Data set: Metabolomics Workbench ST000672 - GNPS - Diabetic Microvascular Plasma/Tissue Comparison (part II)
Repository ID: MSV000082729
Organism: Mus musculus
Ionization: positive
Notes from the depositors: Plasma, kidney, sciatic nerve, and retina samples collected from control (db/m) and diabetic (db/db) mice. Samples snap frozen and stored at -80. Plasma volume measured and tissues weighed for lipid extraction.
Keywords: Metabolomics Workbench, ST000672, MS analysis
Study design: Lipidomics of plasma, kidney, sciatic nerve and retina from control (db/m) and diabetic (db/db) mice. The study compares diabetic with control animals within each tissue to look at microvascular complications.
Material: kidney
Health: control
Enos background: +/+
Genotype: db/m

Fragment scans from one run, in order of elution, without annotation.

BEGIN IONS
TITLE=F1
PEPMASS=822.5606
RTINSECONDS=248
184.073 12
431.241 1
663.492 2
681.503 2
763.473 1
764.516 1
786.504 1
804.538 12
819.928 1
822.551 100
END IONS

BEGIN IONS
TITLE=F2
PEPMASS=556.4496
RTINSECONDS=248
133.084 3
153.062 1
177.109 2
206.098 4
368.389 5
368.404 1
371.232 10
392.400 2
413.266 2
456.411 1
478.410 1
520.431 2
538.443 43
539.419 1
554.662 3
556.449 100
END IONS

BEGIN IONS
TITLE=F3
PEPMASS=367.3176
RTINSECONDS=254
69.072 1
88.114 3
89.122 2
159.110 1
161.088 2
263.024 1
279.077 3
279.085 3
280.093 4
280.107 1
280.169 3
309.310 2
325.147 3
349.304 3
350.292 3
367.318 100
END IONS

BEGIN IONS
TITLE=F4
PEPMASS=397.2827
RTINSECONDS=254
88.115 8
93.074 19
119.084 24
131.091 15
151.118 11
155.026 50
155.035 11
173.046 100
203.184 19
285.152 11
337.130 8
379.331 68
END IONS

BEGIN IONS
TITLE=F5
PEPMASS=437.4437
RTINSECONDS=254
86.099 4
88.114 14
149.022 66
150.028 35
167.036 10
184.071 38
261.149 4
279.158 6
280.158 16
377.269 100
391.278 3
392.288 95
419.316 4
420.358 4
437.450 23
END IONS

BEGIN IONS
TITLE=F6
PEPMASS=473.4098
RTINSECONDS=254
59.064 14
278.116 2
301.144 9
413.262 100
END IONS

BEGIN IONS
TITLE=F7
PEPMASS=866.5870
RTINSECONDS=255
184.073 10
683.514 1
788.540 1
806.553 2
807.443 1
807.491 2
807.561 1
808.539 1
808.578 1
830.561 1
848.569 14
866.579 100
END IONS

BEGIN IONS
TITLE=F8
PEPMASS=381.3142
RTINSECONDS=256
59.064 2
84.082 3
84.088 1
129.065 3
169.087 2
171.118 4
175.111 2
181.104 2
182.116 4
183.114 10
193.198 9
195.121 6
227.169 4
229.164 3
251.175 3
260.957 11
297.190 5
321.063 11
321.157 2
363.313 8
364.316 7
381.315 100
END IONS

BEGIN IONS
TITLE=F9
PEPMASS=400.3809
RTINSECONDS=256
88.115 22
109.102 2
144.141 4
181.103 1
209.119 3
214.166 1
270.273 3
271.157 9
282.279 12
296.330 4
300.175 2
300.286 16
300.309 2
365.244 3
382.312 6
382.378 6
383.143 3
383.279 8
383.306 1
383.328 1
383.364 5
400.376 100
END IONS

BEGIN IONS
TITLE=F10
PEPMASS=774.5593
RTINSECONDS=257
184.072 22
615.493 4
633.449 1
633.492 1
715.481 1
740.518 6
756.544 48
774.552 100
END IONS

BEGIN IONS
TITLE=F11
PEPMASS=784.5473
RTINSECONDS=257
124.998 1
184.073 27
387.290 1
599.498 1
625.477 1
643.486 1
643.518 3
643.550 1
698.466 1
704.555 2
725.486 1
738.505 3
748.500 1
748.535 2
750.537 25
766.530 29
782.050 1
784.541 100
END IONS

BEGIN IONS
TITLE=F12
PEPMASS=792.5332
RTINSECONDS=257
184.073 87
185.077 15
186.076 4
401.382 4
439.332 9
439.360 4
551.425 4
580.351 8
609.453 4
609.478 4
617.512 9
651.443 6
651.505 6
704.456 4
732.492 4
733.432 5
733.458 6
734.566 13
756.529 8
758.555 58
774.547 100
775.556 5
END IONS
